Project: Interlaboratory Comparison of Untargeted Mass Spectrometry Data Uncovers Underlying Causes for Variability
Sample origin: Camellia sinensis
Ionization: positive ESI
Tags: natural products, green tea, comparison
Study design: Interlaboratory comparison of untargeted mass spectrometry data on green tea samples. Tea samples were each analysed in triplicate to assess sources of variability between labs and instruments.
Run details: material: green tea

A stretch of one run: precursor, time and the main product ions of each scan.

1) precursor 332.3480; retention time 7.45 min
         m/z    intensità
     252.881          184
     241.276          138
     240.269         1000
     234.872           72
     133.104           53
     119.091           50
      95.087           47
      91.055          486

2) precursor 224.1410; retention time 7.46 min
         m/z    intensità
     183.093           17
     182.968           16
     167.060           13
     166.057           74
     165.056         1000
     141.938           15
     138.974           12
     137.972           17
     122.069           40
     121.065          265
     119.052           34
     113.939           13
     101.966           11
     101.951           73
     100.112           59
      99.970           12
      94.074           26
      93.070          321
      83.085           12
      79.055           62
      60.081           26
      58.066           24

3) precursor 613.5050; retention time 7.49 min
         m/z    intensità
     597.473           98
     596.484          259
     596.448           93
     595.469          757
     543.412          120
     539.451          159
     521.434          243
     503.422           77
     503.377          111
     477.365           76
     337.275          443
     336.261          204
     335.257         1000
     334.246           93
     333.244          378
     261.224          315
     260.194           97
     259.205          210
     161.135          152
     135.116          107
     109.101          148
      95.088           95

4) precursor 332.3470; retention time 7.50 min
         m/z    intensità
     291.136           46
     252.880          212
     241.272          184
     240.268         1000
      91.054          420

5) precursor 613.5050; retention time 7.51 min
         m/z    intensità
     597.476          106
     596.470          412
     595.472          850
     540.452           93
     539.446          175
     521.439           92
     517.386          121
     503.369          109
     489.365          114
     338.277           90
     337.275          506
     336.257          248
     335.257         1000
     333.241          312
     277.214           97
     261.222          357
     259.207          362
     241.196           89
     161.134          104
     147.122          111
     121.102           97
     109.100          106

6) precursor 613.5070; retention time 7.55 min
         m/z    intensità
     597.478          126
     596.482          243
     595.473          864
     539.452          189
     529.390          125
     521.436          195
     517.399           85
     504.375           91
     503.374           87
     338.271           99
     337.273          301
     336.263          193
     335.257         1000
     333.241          358
     263.238           86
     261.221          449
     260.210           86
     259.205          320
     159.117           94
     149.130           96
     147.118           93
      95.084           92

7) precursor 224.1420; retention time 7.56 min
         m/z    intensità
     166.059           87
     165.055         1000
     143.119           21
     141.943           25
     122.072           15
     121.066          305
     119.049           36
     109.104           21
     103.054           15
     102.925           18
     101.951           38
     100.114           73
      95.085           25
      94.075           32
      93.071          301
      91.058           21
      85.065           19
      79.056           63
      77.039           23
      73.029           21
      60.082           38
      58.066           49

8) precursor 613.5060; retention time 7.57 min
         m/z    intensità
     597.478           96
     596.478          336
     595.476          772
     539.448          181
     521.435          308
     489.362          130
     338.278          153
     337.274          656
     336.265          194
     335.259         1000
     333.243          314
     263.234          105
     262.223          101
     261.222          456
     260.207          111
     259.204          390
     243.213          118
     241.194          171
     159.118          116
     147.117           99
     123.117          154
     109.100          104

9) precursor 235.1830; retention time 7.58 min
         m/z    intensità
     219.139           57
     197.928           56
     195.929          224
     195.089           98
     180.110          105
     179.108         1000
     177.921          100
     154.906          118
     138.066           63
     136.935           43
      57.069           54

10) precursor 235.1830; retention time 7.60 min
         m/z    intensità
     219.137           48
     197.927          196
     196.929           50
     195.932          774
     195.118           40
     195.090          255
     193.935           60
     180.110          102
     179.916          104
     179.108         1000
     179.074           91
     177.919          269
     177.055          118
     156.902           38
     154.905          155
     152.903           62
     152.118           45
     138.069          181
     136.928           67
     135.119           54
     119.051           52
      57.072           46

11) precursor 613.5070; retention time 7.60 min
         m/z    intensità
     597.472          125
     596.476          369
     595.472         1000
     543.408          102
     539.448          268
     531.407           92
     522.439           90
     521.450          111
     521.423           93
     517.392           83
     338.280          174
     337.270          435
     336.261          261
     335.260          805
     333.243          249
     261.222          432
     259.207          319
     241.189          136
     161.136           96
     159.116           84
     149.131           91
      95.084           89

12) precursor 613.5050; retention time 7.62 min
         m/z    intensità
     596.474          476
     595.475         1000
     543.414           94
     539.455          104
     521.436          209
     503.380          147
     338.278          103
     337.272          550
     336.260          165
     335.258          946
     333.238          278
     323.255          104
     262.230          129
     261.221          294
     259.206          261
     241.194          100
     177.112          143
     161.135          168
     149.137          103
     147.116          119
     135.116          109
     109.101          104

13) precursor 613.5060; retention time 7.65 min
         m/z    intensità
     597.480          138
     596.474          385
     595.474          871
     543.408          119
     539.443          184
     522.436          137
     521.448           98
     503.374          136
     338.280           96
     337.277          266
     336.256          121
     335.257         1000
     333.247          370
     317.248           85
     261.221          406
     259.207          280
     241.196          123
     161.139           94
     151.152           97
     149.135           88
     121.102           95
     109.103           88

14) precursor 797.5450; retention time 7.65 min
         m/z    intensità
     782.539          127
     780.555          127
     779.543          568
     778.543          599
     621.417          109
     619.407          106
     576.512          104
     519.292          229
     185.077           92
     184.073         1000

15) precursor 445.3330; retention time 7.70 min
         m/z    intensità
     440.299          672
     439.778          549
     431.288          761
     430.267         1000
     429.208          619
     427.322          655
     409.366          655
     406.771          611
     333.221          496
     324.319          469
     317.177          557
     303.080          682
     284.266          672
     268.136          460
     237.155          487
     213.148          467
     195.135          459
     186.146          973
     185.074          611
     184.068          547
     177.160          779
     156.987          584

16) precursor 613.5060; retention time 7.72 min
         m/z    intensità
     597.472          130
     596.477          292
     595.475         1000
     539.443          189
     521.441          306
     503.370          114
     489.359          117
     338.273           95
     337.273          592
     336.262          278
     335.259          910
     333.243          494
     317.210          137
     263.248          132
     263.232          112
     261.221          636
     259.207          348
     187.146           97
     147.116          103
     123.116          165
     109.101          129
      95.086          137

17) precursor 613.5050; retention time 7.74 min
         m/z    intensità
     597.481          120
     596.477          314
     595.471         1000
     543.408           95
     540.449           97
     539.446          175
     521.436          266
     517.385           99
     338.275          137
     337.271          578
     336.261          234
     335.258          865
     333.241          232
     327.264          127
     263.235          115
     262.223           94
     261.220          604
     259.206          338
     241.192          110
     147.118          105
     109.100          195
      81.070          105

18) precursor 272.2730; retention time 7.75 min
         m/z    intensità
     256.234          278
     255.260           44
     255.233         1000
     254.250          182
     254.233           50
     211.218           36
     211.203          126
     193.932           54
     193.902           47
     187.148           36
     155.107          108
     137.137           50
     123.116           89
     109.104           81
      97.104           37
      95.087          131
      85.101          112
      83.084          106
      81.072           63
      71.087           79
      62.060          916
      57.072           35

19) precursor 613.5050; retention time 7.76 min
         m/z    intensità
     596.472          397
     595.474          747
     543.400          162
     540.438           93
     539.447          142
     521.439          177
     503.368          118
     489.365          123
     341.287          100
     338.278          104
     337.274          650
     336.258          224
     335.259         1000
     334.248          116
     333.242          376
     262.223          106
     261.220          460
     259.207          339
     161.132          106
     147.119          103
     135.120          102
     109.103          128

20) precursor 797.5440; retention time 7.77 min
         m/z    intensità
     781.557          167
     780.550          185
     779.544          388
     778.533          300
     621.411          305
     519.294          422
     313.272          128
     184.072         1000

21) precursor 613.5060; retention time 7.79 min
         m/z    intensità
     596.476          373
     595.468         1000
     543.403          110
     539.446          183
     522.438          164
     521.436          387
     503.380          132
     489.365          102
     337.278          371
     337.263          194
     336.258          175
     335.259          924
     333.242          339
     317.247          103
     262.223          103
     261.222          448
     259.208          290
     241.200          157
     161.132          136
     123.118          171
     109.103          107
      95.086          136

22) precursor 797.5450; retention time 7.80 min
         m/z    intensità
     780.531          289
     779.546          393
     778.537          560
     621.414          362
     519.295          594
     363.218          153
     184.075         1000

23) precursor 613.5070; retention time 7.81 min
         m/z    intensità
     596.477          434
     595.476         1000
     543.402          116
     539.444          204
     529.394          122
     522.441          106
     521.434          276
     503.370          115
     489.360          130
     338.282          161
     337.275          443
     336.260          211
     335.258          752
     333.244          398
     262.224          109
     261.221          518
     259.206          387
     243.211          149
     241.197          140
     173.133          106
     135.118           98
     123.119          165

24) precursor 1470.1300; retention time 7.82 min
         m/z    intensità
    1426.059          170
    1414.748          174
    1414.686          178
    1414.242          229
    1377.685          169
    1358.693          260
    1357.668          320
    1301.668          162
    1275.576          151
    1265.617          167
    1245.090          231
    1244.613          432
    1159.574          255
     938.409          383
     704.292          209
     659.271          215
     455.174          150
     427.205          198
     295.136          159
     281.138          245
     280.128         1000
     133.062          479

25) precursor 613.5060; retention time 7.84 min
         m/z    intensità
     597.476          111
     596.476          368
     595.471         1000
     543.408          107
     539.440          116
     522.445           85
     521.433          289
     503.376           96
     489.357           96
     338.278           90
     337.271          522
     336.261          273
     335.258          854
     334.246           93
     333.241          384
     299.238           86
     262.223          132
     261.222          375
     259.208          284
     149.136          115
     135.118          133
     109.103          129

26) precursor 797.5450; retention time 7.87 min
         m/z    intensità
     781.555          163
     780.557          175
     779.543          178
     778.537          414
     621.415          441
     519.290          290
     184.074         1000

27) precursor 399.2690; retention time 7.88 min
         m/z    intensità
     361.160           12
     359.140           20
     358.148           31
     357.147           91
     311.303           16
     301.164           25
     300.167          103
     299.162          588
     296.289           29
     283.261           41
     243.100           49
     225.090           18
     200.076           87
     199.074         1000
     143.010          101
     129.055           16
     125.000           29
     101.096          250
      98.983           56
      83.086          132
      57.069           61
      55.055           21

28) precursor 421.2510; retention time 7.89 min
         m/z    intensità
     381.182           30
     322.148          153
     321.144         1000
     221.057          132
     203.045          106
     146.982          267

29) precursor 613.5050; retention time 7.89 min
         m/z    intensità
     597.472          100
     596.473          470
     595.470          932
     543.403          135
     539.449           95
     521.428          197
     517.387           98
     503.370          135
     338.274          107
     337.274          532
     336.264          313
     335.258         1000
     334.249          117
     333.242          289
     262.226          119
     261.222          400
     259.207          301
     161.131           97
     147.118          114
     123.116          106
     109.101          135
      95.086          103

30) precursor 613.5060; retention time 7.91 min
         m/z    intensità
     597.472          120
     596.474          502
     595.472          875
     543.398          145
     539.443          158
     522.443           95
     521.436          172
     489.361          103
     338.278           98
     337.274          403
     336.260          288
     335.258         1000
     334.245           99
     333.242          317
     279.228           90
     261.224          382
     259.207          284
     241.190          127
     149.136          101
     135.116          101
     121.102          102
     109.102          102

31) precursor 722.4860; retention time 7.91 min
         m/z    intensità
     186.077           11
     185.077           62
     184.074         1000

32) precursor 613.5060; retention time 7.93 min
         m/z    intensità
     597.477          112
     596.475          476
     595.471          931
     539.447          185
     529.389          130
     522.438          117
     521.435          225
     503.372          135
     338.277          108
     337.273          455
     336.258          288
     335.258         1000
     333.241          441
     317.247          108
     261.221          421
     259.207          346
     243.211          122
     241.193          156
     161.134           99
     147.118           98
     135.118          107
     121.101          130

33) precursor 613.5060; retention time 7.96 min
         m/z    intensità
     596.474          380
     595.472         1000
     543.408          101
     539.444          169
     529.392           92
     522.435          131
     521.434          291
     503.376           98
     489.358           91
     338.276          116
     337.274          381
     336.263          210
     335.258          976
     334.245           90
     333.243          280
     261.222          459
     259.206          311
     161.133          113
     147.117          106
     123.117           94
     109.102          104
      95.086           91

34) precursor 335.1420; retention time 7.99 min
         m/z    intensità
     279.057          198
     261.219          342
     254.877          256
     252.880         1000
     243.212          312
     234.869          304
     149.133          366
     145.104          253
     137.058          165
     135.118          445
     133.102          225
     131.085          212
     121.103          357
     109.099          295
     107.085          562
      95.086          911
      93.072          225
      83.084          237
      81.070          491
      79.056          184
      67.054          413
      57.030          184

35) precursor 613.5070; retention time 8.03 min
         m/z    intensità
     596.474          373
     595.469          826
     543.405          101
     539.445          165
     529.389          116
     522.431           89
     521.435          180
     489.358          126
     338.278          129
     337.273          472
     336.260          224
     335.258         1000
     333.244          357
     262.226           84
     261.222          474
     259.205          332
     241.190           86
     173.135           82
     135.118          102
     123.118           90
     109.101          110
      95.086          128

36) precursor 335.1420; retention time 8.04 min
         m/z    intensità
     318.252          166
     297.236          182
     261.221          528
     254.877          435
     252.882         1000
     234.871          199
     187.145          209
     161.130          172
     151.114          160
     147.118          196
     135.118          444
     123.119          318
     121.102          616
     119.087          212
     109.102          441
     105.068          171
      96.088          165
      95.087          965
      93.071          296
      81.070          575
      79.055          205
      67.055          247

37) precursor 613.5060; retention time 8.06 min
         m/z    intensità
     596.472          402
     595.471          928
     543.407           92
     539.445          168
     522.436          113
     521.435          274
     517.389          106
     503.373          105
     489.358          151
     338.279          119
     337.273          439
     336.261          218
     335.259         1000
     334.248           96
     333.242          323
     261.221          464
     259.206          257
     161.133           91
     147.116           85
     135.117          101
     123.117           95
     109.102          139

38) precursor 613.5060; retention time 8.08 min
         m/z    intensità
     596.475          434
     595.471         1000
     543.401          134
     539.443          154
     531.398           88
     522.436           85
     521.434          220
     503.375          107
     489.361           94
     338.278          125
     337.274          509
     336.260          230
     335.257          929
     334.247           86
     333.243          306
     317.249           79
     261.222          394
     259.206          266
     243.208           89
     241.190          118
     135.119          117
     109.102          125

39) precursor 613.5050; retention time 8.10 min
         m/z    intensità
     597.479          118
     596.477          457
     595.471          846
     543.405          137
     539.445          167
     522.438          106
     521.435          246
     503.373          152
     489.356          140
     338.276          174
     337.273          498
     336.264          193
     335.259         1000
     333.244          274
     262.225          112
     261.221          412
     259.206          318
     241.195          105
     175.150          118
     123.116          128
     121.103          115
     109.101          132

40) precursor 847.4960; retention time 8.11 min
         m/z    intensità
     184.073         1000

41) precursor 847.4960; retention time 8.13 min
         m/z    intensità
     184.074         1000

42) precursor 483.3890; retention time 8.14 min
         m/z    intensità
     441.299           51
     313.276           86
     311.256          107
     240.240           42
     239.236          126
     228.131           48
     227.128          347
     172.105          103
     171.102         1000
     153.092           68
     143.107           68
     126.101           42
     125.097          426
     123.117           44
     109.102           84
     107.085           39
      97.101          174
      95.087          131
      85.101           68
      83.086          125
      81.071           37
      71.085           62

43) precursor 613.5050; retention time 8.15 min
         m/z    intensità
     597.478           94
     596.477          374
     595.471          910
     543.399          103
     539.445          158
     522.439          104
     521.433          241
     503.375          129
     489.351           91
     338.278          110
     337.273          496
     336.262          222
     335.257         1000
     333.242          346
     317.243          101
     261.221          444
     259.208          380
     241.195           98
     149.133          108
     135.117           89
     123.117          123
     109.102           92

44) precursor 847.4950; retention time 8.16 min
         m/z    intensità
     830.541          148
     829.534          195
     828.541          225
     812.542          141
     589.489          109
     587.465          152
     184.074         1000

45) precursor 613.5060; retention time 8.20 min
         m/z    intensità
     596.478          436
     595.471          902
     543.408           95
     539.449          150
     522.440          126
     521.432          260
     503.373           97
     489.357           93
     338.276          116
     337.273          475
     336.262          204
     335.259         1000
     333.241          323
     323.257           85
     317.247           97
     261.222          457
     259.205          356
     161.134           81
     147.117           84
     135.118           81
     109.101           82
      95.085           98

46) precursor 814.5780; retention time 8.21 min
         m/z    intensità
     799.562           13
     798.558           29
     797.552           86
     796.548          137
     782.558           24
     781.557           88
     780.553          159
     778.542           22
     726.469           15
     716.495           11
     686.473           10
     685.472           12
     589.489           13
     561.340           13
     555.397           11
     313.272           23
     259.205           17
     186.078           12
     185.077           58
     184.074         1000

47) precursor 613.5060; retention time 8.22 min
         m/z    intensità
     596.476          368
     595.472          999
     543.406          102
     539.446          144
     522.442           97
     521.437          244
     503.375           92
     489.358          119
     337.274          444
     336.261          197
     335.258         1000
     333.242          328
     317.252           97
     262.226           92
     261.221          432
     259.207          291
     241.193          142
     149.134           92
     147.117          105
     135.117           97
     121.102           90
     109.103          123

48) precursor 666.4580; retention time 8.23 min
         m/z    intensità
     185.077           61
     184.113           25
     184.074         1000

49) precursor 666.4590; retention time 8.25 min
         m/z    intensità
     185.077           61
     184.113           34
     184.074         1000

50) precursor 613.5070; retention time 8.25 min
         m/z    intensità
     596.475          480
     595.472          941
     543.405           93
     539.443          184
     522.437           85
     521.434          238
     503.376          182
     489.361           93
     338.276           98
     337.274          451
     336.261          242
     335.258         1000
     334.248           85
     333.244          358
     263.236           85
     261.221          482
     260.210           84
     259.205          359
     163.149           83
     123.119           84
     109.101          121
      95.086          121

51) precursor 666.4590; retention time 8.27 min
         m/z    intensità
     186.079           12
     185.077           57
     184.112           13
     184.074         1000

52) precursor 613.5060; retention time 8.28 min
         m/z    intensità
     597.476           99
     596.473          355
     595.469         1000
     543.405          102
     539.442          152
     529.388           81
     522.438           91
     521.435          200
     503.375          108
     489.356           69
     338.277          123
     337.272          428
     336.261          200
     335.256          871
     333.242          285
     262.222           85
     261.222          373
     259.206          268
     241.195          124
     149.133           92
     109.102           90
      81.070           72

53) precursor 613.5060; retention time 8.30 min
         m/z    intensità
     597.477           87
     596.473          501
     595.470          875
     543.405          107
     539.445          149
     529.387           90
     522.440          103
     521.435          304
     503.375          133
     489.356           97
     338.278          148
     337.274          555
     336.262          264
     335.258         1000
     333.243          324
     317.246           96
     262.225          111
     261.222          527
     259.206          320
     243.209           85
     147.119           96
     123.117          103

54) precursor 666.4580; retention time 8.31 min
         m/z    intensità
     648.425           12
     637.223           10
     629.379           11
     624.330           12
     623.322           12
     185.078           80
     184.074         1000

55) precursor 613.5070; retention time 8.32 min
         m/z    intensità
     597.471           92
     596.473          381
     595.470         1000
     543.404           97
     539.443          201
     521.433          270
     503.374          126
     489.359           90
     338.277          104
     337.273          537
     336.261          242
     335.258          978
     334.248           88
     333.241          350
     262.226           96
     261.221          497
     259.206          274
     241.192          101
     161.133           89
     135.118          110
     109.102          142
      95.086           89

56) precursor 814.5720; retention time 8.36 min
         m/z    intensità
     799.566           14
     798.556           35
     797.553           82
     796.544          142
     795.512           11
     782.556           26
     781.557          101
     780.551          164
     779.534           19
     778.528           32
     777.528           39
     716.473           11
     686.475           12
     685.465           22
     589.489           11
     555.391           20
     511.406           19
     313.275           27
     259.206           13
     186.078           10
     185.077           71
     184.073         1000

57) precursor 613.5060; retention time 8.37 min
         m/z    intensità
     597.475          124
     596.476          423
     595.473          978
     543.402          104
     539.444          145
     522.442          101
     521.438          242
     503.368           93
     338.277          128
     337.273          540
     336.262          217
     335.259         1000
     334.245           94
     333.241          334
     261.222          499
     259.205          359
     241.192          140
     159.117           94
     149.134          102
     147.117           96
     135.117          114
     123.117          106

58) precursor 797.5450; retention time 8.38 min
         m/z    intensità
     782.555          103
     781.555          440
     780.550         1000
     539.397          204
     519.292          184
     185.078           69
     184.073          956

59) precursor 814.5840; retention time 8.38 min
         m/z    intensità
     798.552           30
     797.543           99
     796.544          159
     795.532           23
     782.551           14
     781.553           79
     780.553          184
     779.541           19
     778.532           53
     777.525           78
     727.473           11
     726.464           15
     685.486           16
     589.486           19
     555.401           17
     511.400           35
     457.278           12
     313.274           29
     259.205           15
     186.076           12
     185.079           80
     184.074         1000

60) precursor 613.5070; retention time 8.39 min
         m/z    intensità
     596.475          406
     595.472          958
     543.407           88
     539.445          161
     522.439          101
     521.436          258
     503.375          134
     338.275          121
     337.273          476
     336.263          199
     335.259         1000
     334.247           93
     333.243          349
     263.236           82
     261.222          462
     259.205          283
     243.212           99
     241.190           90
     161.133           89
     149.133           86
     135.117           97
     109.102          107

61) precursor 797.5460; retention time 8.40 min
         m/z    intensità
     782.556          134
     781.555          488
     780.553         1000
     539.393          212
     520.295           83
     519.292          144
     184.074          963

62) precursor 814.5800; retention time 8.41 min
         m/z    intensità
     798.548           37
     797.552           91
     796.547          149
     782.551           14
     781.553           89
     780.550          189
     779.531           19
     778.533           33
     777.526           60
     726.463           18
     686.442           10
     685.464           16
     561.340           14
     555.394           13
     511.400           30
     313.276           30
     259.207           14
     186.079           10
     185.078           72
     184.074         1000
     104.107           12

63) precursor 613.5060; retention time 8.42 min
         m/z    intensità
     597.480          133
     596.476          421
     595.472         1000
     543.403          134
     539.445          155
     529.387           92
     522.437          105
     521.434          265
     503.373          153
     489.353           88
     338.274          103
     337.272          467
     336.261          229
     335.259          937
     334.248          109
     333.244          299
     261.221          436
     259.207          321
     243.210           94
     123.118           93
     109.102          122
      95.086           89
